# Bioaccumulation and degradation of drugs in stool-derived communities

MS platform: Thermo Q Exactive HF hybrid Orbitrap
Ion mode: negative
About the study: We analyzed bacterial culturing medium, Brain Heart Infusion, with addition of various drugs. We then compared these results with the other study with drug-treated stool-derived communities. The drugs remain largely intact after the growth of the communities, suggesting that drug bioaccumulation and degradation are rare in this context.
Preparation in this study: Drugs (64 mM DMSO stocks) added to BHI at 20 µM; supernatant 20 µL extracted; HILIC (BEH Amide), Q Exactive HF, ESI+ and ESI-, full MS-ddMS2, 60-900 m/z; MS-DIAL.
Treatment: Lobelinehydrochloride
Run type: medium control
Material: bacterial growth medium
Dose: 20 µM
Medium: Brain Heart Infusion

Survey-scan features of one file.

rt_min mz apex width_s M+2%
2.38 183.041 1.3e5 2 -
2.38 415.256 1.3e5 3 -
2.38 256.059 8.7e5 2 -
2.38 266.088 8.4e5 2 -
2.38 254.067 8.0e5 2 -
2.38 229.083 7.9e5 2 -
2.38 336.170 5.0e5 2 -
2.38 406.105 5.0e5 3 -
2.38 366.046 4.7e5 2 -
2.38 201.088 4.6e5 2 -
2.38 350.172 4.3e5 2 -
2.38 354.126 4.3e5 2 -
2.38 220.082 3.7e5 3 -
2.38 377.194 3.5e5 2 -
2.38 501.305 3.4e5 2 -
2.38 275.089 3.4e5 3 -
2.38 537.305 3.1e5 2 -
2.38 284.071 2.9e5 2 -
2.38 615.315 2.6e5 2 -
2.38 352.164 2.5e5 2 -
2.38 311.109 2.2e5 2 -
2.38 258.056 2.2e5 2 -
2.38 242.052 2.1e5 2 -
2.38 94.994 2.1e5 9 -
2.38 235.072 2.1e5 2 -
2.38 286.141 1.9e5 2 -
2.38 174.077 1.9e5 2 -
2.38 243.146 1.6e5 3 -
2.38 275.010 1.5e5 2 -
2.38 492.257 1.5e5 2 -
2.38 461.241 1.5e5 3 -
2.38 338.167 1.3e5 2 -
2.38 652.369 1.3e5 2 -
2.39 551.284 9.7e5 2 -
2.39 279.135 9.5e5 3 -
2.39 545.283 7.2e5 2 -
2.39 364.128 6.9e5 2 37
2.39 296.099 6.6e5 3 -
2.39 189.040 5.9e5 2 -
2.39 356.183 5.8e5 5 -
2.39 819.427 4.8e5 2 -
2.39 201.124 4.4e5 2 -
2.39 387.150 3.9e5 2 -
2.39 371.230 3.7e5 3 -
2.39 427.256 3.3e5 3 -
2.39 283.069 3.2e5 3 -
2.39 324.193 3.1e5 3 -
2.39 395.167 3.0e5 2 -
2.39 298.177 3.0e5 4 -
2.39 453.236 2.4e5 2 -
2.39 231.098 2.3e5 3 -
2.39 313.114 2.1e5 5 -
2.39 429.272 2.0e5 2 -
2.39 459.199 1.8e5 1 -
2.39 211.072 1.8e5 3 -
2.39 452.216 1.6e5 2 -
2.39 277.071 1.5e5 2 -
2.40 344.219 1.2e6 5 -
2.40 174.040 1.1e6 3 -
2.40 188.056 8.3e5 5 -
2.40 241.094 5.6e5 4 -
2.40 399.164 3.6e5 2 -
2.40 440.252 2.1e5 3 -
2.40 525.305 1.6e5 4 -
2.40 534.297 4.2e5 2 -
2.40 514.325 2.8e5 2 -
2.40 112.964 2.3e5 6 -
2.40 367.154 2.2e5 2 -
2.40 420.236 1.5e5 2 -
2.40 152.048 1.3e5 2 -
2.41 400.170 1.3e6 2 -
2.41 226.131 5.8e5 3 -
2.41 633.326 4.6e5 4 -
2.41 272.137 1.7e5 2 -
2.42 573.362 1.0e6 2 -
2.42 502.325 8.7e5 2 -
2.42 335.183 4.3e5 2 -
2.42 431.287 3.9e5 2 -
2.42 417.199 3.4e5 2 -
2.42 157.061 3.2e5 3 -
2.42 137.986 2.3e5 3 -
2.42 329.134 1.9e5 2 -
2.42 100.003 1.8e5 4 -
2.42 71.544 1.4e5 3 -
2.42 253.120 1.4e5 4 -
2.42 71.545 1.3e5 4 -
2.43 310.078 8.9e5 3 -
2.43 728.346 7.9e5 3 -
2.43 116.928 4.9e5 2 -
2.43 374.087 1.8e5 2 -
2.43 251.117 1.5e5 2 -
2.43 202.996 1.3e5 3 -
2.43 387.225 9.4e5 2 -
2.43 219.044 8.1e5 3 -
2.43 202.072 7.7e5 3 -
2.43 241.083 4.6e5 2 -
2.43 516.250 2.6e5 2 -
2.43 349.173 2.2e5 2 -
2.43 399.108 1.9e5 2 -
2.43 368.120 1.9e5 4 -
2.43 447.246 1.9e5 2 -
2.43 337.126 1.7e5 4 -
2.43 159.029 1.7e5 3 -
2.43 484.278 1.6e5 3 -
2.43 140.071 1.5e5 2 -
2.44 146.045 9.2e5 2 -
2.44 448.231 7.7e5 2 -
2.44 293.974 7.5e5 2 -
2.44 301.141 7.3e5 2 -
2.44 277.119 6.8e5 3 -
2.44 355.162 6.6e5 3 -
2.44 343.199 4.6e5 3 -
2.44 176.002 4.4e5 3 -
2.44 334.978 4.0e5 2 -
2.44 369.178 4.0e5 5 -
2.44 201.051 3.7e5 3 -
2.44 273.088 3.6e5 2 -
2.44 98.024 3.4e5 3 -
2.44 274.120 3.2e5 2 -
2.44 147.029 3.2e5 4 -
2.44 513.304 2.8e5 2 -
2.44 370.137 2.7e5 3 -
2.44 96.969 2.5e5 7 -
2.44 371.230 2.5e5 4 -
2.44 237.099 2.3e5 2 -
2.44 326.109 2.2e5 2 -
2.44 126.055 2.1e5 2 -
2.44 272.125 2.0e5 3 -
2.44 273.109 2.0e5 3 -
2.44 397.020 1.9e5 2 -
2.44 243.099 1.8e5 3 -
2.44 185.093 1.8e5 2 -
2.44 419.207 1.8e5 3 -
2.44 391.138 1.7e5 3 -
2.44 74.024 1.7e5 3 -
2.44 387.061 1.7e5 2 -
2.44 301.177 1.6e5 3 -
2.44 249.019 1.6e5 4 -
2.44 260.078 1.5e5 2 -
2.44 492.257 1.5e5 3 -
2.44 836.432 1.4e5 2 -
2.44 387.189 1.4e5 3 -
2.44 469.231 1.4e5 2 -
2.44 240.099 1.4e5 2 -
2.44 405.155 1.2e5 3 -
2.45 415.173 1.4e6 2 -
2.45 187.941 1.3e6 3 -
2.45 259.049 1.1e6 2 -
2.45 287.125 9.6e5 2 -
2.45 71.013 8.5e5 4 -
2.45 242.052 8.3e5 4 -
2.45 61.987 7.6e5 3 -
2.45 332.998 7.0e5 2 -
2.45 232.931 6.5e5 3 -
2.45 302.136 6.4e5 3 -
2.45 78.985 5.9e5 2 -
2.45 304.133 4.0e5 3 -
2.45 335.073 3.9e5 2 -
2.45 229.937 3.7e5 3 -
2.45 257.114 3.5e5 4 -
2.45 156.093 3.1e5 3 -
2.45 274.093 3.0e5 3 -
2.45 351.060 2.7e5 2 -
2.45 471.283 2.7e5 3 -
2.45 362.176 2.5e5 3 -
2.45 218.067 2.5e5 3 -
2.45 233.930 2.4e5 3 -
2.45 157.025 2.2e5 3 -
2.45 429.199 2.1e5 3 -
2.45 442.267 2.0e5 3 -
2.45 284.045 1.9e5 3 -
2.45 294.083 1.9e5 2 -
2.45 230.966 1.9e5 2 -
2.45 158.045 1.7e5 4 -
2.45 287.968 1.7e5 2 -
2.45 345.131 1.6e5 3 -
2.45 356.066 1.6e5 3 -
2.45 100.040 1.4e5 3 -
2.45 199.008 1.3e5 3 -
2.45 68.995 1.2e6 9 -
2.45 231.099 1.0e6 2 -
2.45 187.072 8.8e5 3 -
2.45 445.183 6.3e5 3 -
2.45 510.267 4.3e5 3 -
2.45 303.989 2.9e5 2 -
2.45 267.010 2.5e5 3 -
2.45 617.277 2.2e5 3 -
2.45 243.062 2.1e5 2 -
2.45 219.077 2.1e5 2 -
2.46 366.180 7.9e5 3 -
2.46 756.395 7.6e5 3 -
2.46 201.957 5.9e5 4 -
2.46 272.162 4.4e5 3 -
2.46 367.105 2.9e5 4 -
2.46 368.177 2.2e5 2 -
2.46 175.024 2.0e5 3 -
2.46 246.062 1.6e5 2 -
2.46 217.013 1.3e5 3 -
2.47 142.050 1.1e6 3 -
2.47 279.135 7.6e5 3 -
2.47 322.114 5.4e5 2 -
2.47 376.188 4.0e5 4 -
2.47 134.894 4.0e5 3 -
2.47 444.196 1.7e5 3 -
2.47 392.183 1.6e5 3 -
2.47 136.891 1.5e5 2 -
2.47 217.083 1.5e5 2 -
2.47 213.957 1.4e5 3 -
2.48 116.920 7.5e5 3 -
2.48 305.081 6.9e5 2 -
2.48 117.928 6.5e5 3 -
2.48 177.040 4.8e5 2 -
2.48 245.096 4.4e5 3 -
2.48 363.178 3.2e5 3 -
2.48 144.077 2.8e5 2 -
2.48 470.262 2.7e5 3 -
2.48 118.923 2.6e5 2 -
2.48 364.010 2.5e5 2 -
2.48 114.933 2.5e5 4 -
2.48 323.102 2.5e5 2 -
2.48 501.200 2.4e5 3 -
2.48 409.246 2.2e5 4 -
2.48 459.199 2.1e5 2 -
2.48 194.905 2.1e5 3 -
2.48 314.136 1.8e5 5 -
2.48 316.115 1.8e5 3 -
2.48 118.926 1.7e5 3 -
2.48 105.018 1.7e5 2 -
2.48 245.043 1.6e5 2 -
2.48 171.910 1.5e5 2 -
2.48 335.979 1.5e5 3 -
2.48 278.981 1.4e5 3 -
2.48 447.225 1.3e5 2 -
2.48 221.093 1.4e6 3 -
2.48 393.188 1.1e6 2 -
2.48 401.157 6.0e5 2 -
2.48 297.070 4.5e5 1 -
2.48 396.033 2.9e5 2 -
2.48 333.131 2.6e5 4 -
2.48 260.104 2.5e5 2 -
2.48 444.246 2.4e5 2 -
2.48 253.044 2.3e5 2 -
2.48 88.039 2.3e5 3 -
2.48 224.067 2.0e5 3 -
2.48 425.160 2.0e5 2 -
2.48 657.326 1.9e5 3 -
2.48 301.050 1.7e5 2 -
2.49 143.034 1.4e6 3 -
2.49 180.059 1.2e6 5 -
2.49 129.936 8.3e5 3 -
2.49 174.926 3.5e5 2 -
2.49 252.099 3.2e5 2 -
2.49 179.011 3.1e5 2 -
2.49 162.048 1.7e5 3 -
2.49 171.931 1.5e5 3 -
2.50 116.920 9.6e5 3 -
2.50 99.925 6.9e5 4 -
2.50 145.923 4.7e5 8 -
2.50 113.925 4.3e5 6 -
2.50 187.022 4.3e5 3 -
2.50 98.938 4.0e5 7 -
2.50 266.088 2.5e5 2 -
2.50 261.979 2.4e5 3 -
2.50 146.921 1.4e5 6 -
2.50 101.933 9.3e5 6 -
2.50 117.918 2.8e5 4 -
2.50 142.928 2.7e5 4 -
2.50 337.100 2.6e5 4 -
2.50 289.081 2.4e5 3 -
2.50 102.931 2.0e5 6 -
2.51 792.861 7.6e5 3 -
2.51 860.849 5.4e5 3 -
2.51 758.867 4.1e5 3 -
2.51 690.880 4.0e5 3 -
2.51 725.877 2.2e5 3 -
2.51 657.387 1.7e5 3 -
2.51 133.923 1.5e5 4 -
2.51 590.903 1.3e5 3 -
2.52 248.054 1.5e6 2 -
2.52 316.041 9.4e5 2 -
2.52 267.060 8.7e5 2 -
2.52 114.989 8.5e5 4 -
2.52 335.048 3.6e5 2 -
2.52 102.956 3.1e5 4 -
2.52 826.855 2.9e5 3 -
2.52 452.017 2.7e5 2 -
2.52 523.253 2.0e5 4 -
2.52 84.990 1.8e5 5 -
2.52 403.035 1.4e5 2 -
2.52 520.004 1.3e5 2 -
2.52 405.087 1.3e5 3 -
2.53 269.112 6.0e5 5 -
2.53 184.059 4.8e5 3 -
2.53 384.029 3.5e5 2 -
2.53 326.125 1.9e5 7 -
2.53 894.842 1.5e5 3 -
2.53 62.240 1.5e5 3 -
2.53 724.874 1.3e6 3 -
2.53 391.072 2.7e5 2 -
2.53 353.094 1.9e5 2 -
2.53 759.369 1.5e5 3 -
2.53 698.405 1.3e5 2 -
2.54 323.084 6.8e5 3 -
2.54 215.997 1.9e5 4 -
2.54 228.049 1.6e5 3 -
2.55 160.061 1.2e6 5 -
2.55 299.123 5.3e5 4 -
2.55 475.181 4.2e5 3 -
2.55 272.162 3.2e5 5 -
2.55 671.936 3.2e5 2 -
2.55 297.070 2.7e5 3 -
2.55 495.190 1.6e5 3 -
2.55 378.129 1.5e5 2 -
2.55 287.068 1.5e5 3 -
2.55 296.135 1.4e5 4 -
2.55 143.034 1.4e6 2 -
2.55 399.985 1.1e6 4 -
2.55 467.972 7.9e5 3 -
2.55 473.208 6.5e5 4 -
2.55 535.960 5.0e5 3 -
2.55 603.948 3.9e5 2 -
2.55 739.923 3.2e5 2 -
2.55 156.077 1.9e5 3 -
2.55 807.911 1.8e5 3 -
2.55 543.169 1.7e5 3 -
2.55 489.236 1.5e5 3 -
2.55 270.146 1.4e5 3 -
2.55 326.135 1.4e5 3 -
2.55 553.231 1.3e5 5 -
2.55 521.187 1.3e5 3 -
2.56 227.077 1.2e6 2 -
2.56 201.981 2.5e5 3 -
2.56 618.998 1.6e5 2 -
2.56 624.265 1.5e5 2 -
2.56 427.183 1.3e5 2 -
2.56 372.214 1.3e5 2 -
2.57 506.237 1.3e6 3 -
2.57 356.146 7.2e5 3 -
2.57 223.083 3.5e5 6 -
2.57 370.162 3.5e5 4 -
2.57 569.258 3.1e5 2 -
2.57 305.018 2.8e5 3 -
2.58 219.081 1.1e6 4 -
2.58 131.034 9.2e5 4 -
2.58 347.047 8.6e5 2 -
2.58 284.162 8.4e5 3 -
2.58 381.188 8.0e5 2 -
2.58 602.284 7.8e5 2 -
2.58 499.205 7.0e5 2 -
2.58 415.035 6.4e5 2 -
2.58 170.045 5.5e5 2 -
2.58 85.029 5.3e5 3 -
2.58 285.107 4.8e5 5 -
2.58 173.056 4.6e5 3 -
2.58 369.215 4.2e5 3 -
2.58 201.051 3.8e5 2 -
2.58 483.023 3.7e5 2 -
2.58 358.199 3.7e5 3 -
2.58 95.013 3.6e5 3 -
2.58 114.055 3.4e5 3 -
2.58 316.188 3.4e5 4 -
2.58 399.144 3.3e5 2 -
2.58 443.179 2.9e5 4 -
2.58 416.131 2.5e5 3 -
2.58 146.081 2.3e5 6 -
2.58 400.220 2.3e5 6 -
2.58 551.010 2.1e5 2 -
2.58 512.273 2.0e5 3 -
2.58 144.038 1.9e5 3 -
2.58 314.172 1.7e5 6 -
2.58 333.001 1.6e5 4 -
2.58 184.072 1.5e5 3 -
2.58 145.050 1.4e5 4 -
2.58 146.045 1.4e6 2 -
2.58 299.098 1.4e6 2 -
2.58 124.006 1.0e6 2 -
2.58 338.110 1.0e6 2 -
2.58 77.024 9.9e5 2 -
2.58 77.026 8.9e5 2 -
2.58 411.199 7.8e5 2 -
2.58 129.032 6.6e5 2 -
2.58 371.266 5.4e5 2 -
2.58 326.110 4.4e5 1 -
2.58 264.110 3.5e5 3 -
2.58 242.078 3.0e5 3 -
2.58 430.084 2.9e5 2 -
2.58 125.024 2.7e5 3 -
2.58 191.056 1.7e5 4 -
2.58 127.628 1.3e5 3 -
2.59 346.162 9.0e5 2 -
2.59 188.056 7.9e5 2 -
2.59 193.071 7.2e5 2 -
2.59 278.981 6.4e5 2 -
2.59 132.029 5.8e5 2 -
2.59 431.167 5.8e5 2 -
2.59 432.162 5.8e5 3 -
2.59 329.109 5.6e5 2 -
2.59 144.029 5.6e5 3 -
2.59 470.190 4.4e5 3 -
2.59 438.209 4.3e5 2 -
